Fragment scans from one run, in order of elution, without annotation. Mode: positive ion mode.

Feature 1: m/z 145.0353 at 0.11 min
84.960 999
122.019 558
102.970 261
120.981 149
121.966 66
97.008 44
56.965 36

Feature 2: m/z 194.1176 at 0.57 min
194.118 999
135.044 554
58.066 156
176.972 77
128.951 50
146.961 39
170.973 29

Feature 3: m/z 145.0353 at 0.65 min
84.960 999
122.019 597
102.970 244
120.981 135
121.966 48
97.008 42

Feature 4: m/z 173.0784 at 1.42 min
150.014 999
148.977 609
122.019 535
149.941 326
130.967 236
132.004 151
125.961 137
173.078 132
131.930 121
107.950 116
149.961 111
90.948 86
90.903 81
89.940 80
84.960 71
167.972 68
99.003 67
131.974 64
167.951 36

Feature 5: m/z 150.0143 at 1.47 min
122.019 999
150.014 883
105.034 312
99.003 301
125.961 208
128.019 202
132.003 198
107.951 119
130.966 117
100.024 110
89.940 65
105.003 53
106.037 53
146.030 52
97.008 52
71.930 48

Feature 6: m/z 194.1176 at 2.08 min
194.118 999
135.044 582
58.066 139
136.048 29
89.060 27
107.049 26
170.973 25
176.972 19

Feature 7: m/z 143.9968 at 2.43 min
84.960 999
79.018 290
122.019 284
102.970 277
88.023 202
120.981 144
56.965 72
120.024 56
121.966 36
97.008 34

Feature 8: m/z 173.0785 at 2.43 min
150.014 999
122.019 619
148.977 304
132.003 173
149.941 151
130.966 122
99.003 114
173.078 110
107.950 77
125.961 71
149.961 61
131.930 51
90.903 50
89.940 40

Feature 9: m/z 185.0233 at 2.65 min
84.960 999
162.007 316
102.970 267
143.997 153
120.981 127
134.012 84
117.980 51
116.002 48
180.018 31

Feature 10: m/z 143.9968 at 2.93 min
84.960 999
79.018 540
88.023 400
122.019 365
102.970 257
120.981 133
56.965 96
121.966 69
120.024 68
70.013 63
97.008 43

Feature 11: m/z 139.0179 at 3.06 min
56.965 999
74.097 140
116.966 113
97.991 72
116.002 62
55.935 31
128.951 31

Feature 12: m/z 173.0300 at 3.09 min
150.014 999
122.019 560
148.977 290
132.004 165
130.966 100
149.941 93
99.003 86
125.961 72
107.951 65
89.940 41
88.040 36

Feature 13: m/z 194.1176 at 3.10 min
194.118 999
135.044 510
58.066 171
136.048 25

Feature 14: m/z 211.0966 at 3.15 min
149.060 999
105.034 554
80.948 100
88.953 37

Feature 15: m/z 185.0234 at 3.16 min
84.960 999
162.007 311
102.970 235
143.997 145
120.981 99
134.012 70
116.002 68
117.980 37
180.018 37

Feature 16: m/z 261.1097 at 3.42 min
261.109 999
90.977 153
237.909 109
255.920 78
234.281 75
197.161 72
50.938 49

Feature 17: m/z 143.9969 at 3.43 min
84.960 999
79.018 927
88.023 684
122.019 439
102.970 264
56.965 168
120.981 144
121.966 107
70.013 101
120.024 82
97.008 48
97.029 42
90.020 31

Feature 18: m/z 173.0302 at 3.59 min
150.014 999
122.019 688
148.977 260
132.004 164
99.003 105
149.940 102
130.967 65
125.961 52
107.950 46
90.903 37

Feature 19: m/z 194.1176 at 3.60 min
194.118 999
135.044 491
58.066 148
136.048 24

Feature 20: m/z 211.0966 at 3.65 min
149.060 999
105.034 589
80.948 130
88.953 44
150.063 43
82.026 31

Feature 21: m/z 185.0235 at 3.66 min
84.960 999
162.008 356
102.970 250
143.997 150
120.981 118
134.012 96
180.018 57
116.002 54
117.980 35

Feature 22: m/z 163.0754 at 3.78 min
139.982 999
140.030 829
105.034 813
116.966 479
84.960 291
163.076 230
80.945 148
140.982 88
100.024 83
102.970 82
138.034 64
98.956 62
122.020 34

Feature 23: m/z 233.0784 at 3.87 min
233.079 999
84.960 270
210.950 104
228.961 99
148.065 59

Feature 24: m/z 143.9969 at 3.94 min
79.018 999
88.023 694
84.960 605
122.019 262
102.970 151
56.965 140
70.013 118
120.981 70
121.966 68
120.024 47
81.015 36
97.029 32

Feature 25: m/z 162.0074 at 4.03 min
84.960 999
139.982 744
140.030 582
105.034 464
116.966 355
102.970 266
162.008 177
138.034 166
138.986 145
120.981 102
80.945 99
134.013 91
143.997 47
116.002 43
122.020 33

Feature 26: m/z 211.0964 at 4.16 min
149.060 999
105.034 646
80.948 178
88.953 98
150.063 35
82.027 32

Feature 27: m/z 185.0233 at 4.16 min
84.960 999
162.008 350
102.970 265
143.997 167
120.981 121
134.013 90
116.002 69
117.980 52
180.018 46
125.987 34

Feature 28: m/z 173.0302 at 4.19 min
150.014 999
122.019 570
132.004 170
148.977 114
99.003 108
149.940 80
130.966 64
107.951 32
125.961 31

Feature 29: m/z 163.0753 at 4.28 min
105.033 999
140.030 977
139.982 902
116.966 384
84.960 213
163.075 207
80.945 133
100.024 89
113.964 45
138.034 40
106.037 32
140.982 32
118.035 32

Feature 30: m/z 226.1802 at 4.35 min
162.008 999
84.960 655
143.997 302
102.970 149
180.018 126
226.180 92
90.977 79
180.175 73
120.981 55
163.003 54
134.012 51
161.970 47
163.148 47

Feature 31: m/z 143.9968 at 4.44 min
79.018 999
88.023 697
84.960 417
122.019 232
56.965 140
70.013 130
102.970 102
121.966 98
120.981 56
97.028 38
81.014 34

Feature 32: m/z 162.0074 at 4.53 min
84.960 999
139.982 762
140.030 706
105.034 663
116.966 367
102.970 216
138.035 204
162.007 137
134.012 99
80.945 71
120.981 59
143.997 57
138.986 47
137.987 46
116.002 44
122.019 34
88.882 33
107.953 31
117.980 30

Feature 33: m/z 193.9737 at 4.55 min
135.044 999
58.066 287
107.049 38

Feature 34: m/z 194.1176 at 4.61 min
194.118 999
135.044 545
58.066 155
89.060 27
136.048 27
107.049 24

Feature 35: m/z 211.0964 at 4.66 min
149.060 999
105.034 540
80.948 215
88.953 69
146.030 41
150.064 39
166.851 32

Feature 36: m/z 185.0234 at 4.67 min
84.960 999
162.007 357
102.970 222
143.997 147
120.981 126
134.012 96
116.002 67
117.980 65
180.018 45

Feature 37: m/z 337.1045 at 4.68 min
337.104 999
80.948 120
221.123 73
198.821 69
84.030 68
50.925 53

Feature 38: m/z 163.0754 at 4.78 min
140.030 999
105.034 954
139.982 611
116.966 291
163.076 289
84.960 190
100.024 100
80.945 80
118.035 76
138.035 37
106.037 37
102.970 36
140.982 35
113.964 34

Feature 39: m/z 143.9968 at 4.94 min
79.018 999
88.023 651
84.960 296
122.019 159
70.013 130
56.965 125
121.966 108
102.970 64
120.981 41
81.014 38
97.028 38

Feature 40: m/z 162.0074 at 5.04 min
84.960 999
140.030 898
139.982 737
105.034 713
116.966 266
138.034 252
102.970 223
120.981 134
162.007 134
80.945 60
138.986 56
134.013 49
116.002 47
115.970 39
106.104 34
117.980 34

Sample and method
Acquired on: Q Exactive
Method: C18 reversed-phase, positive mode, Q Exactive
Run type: blank
Data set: SEED - - part 1 Jan 2018
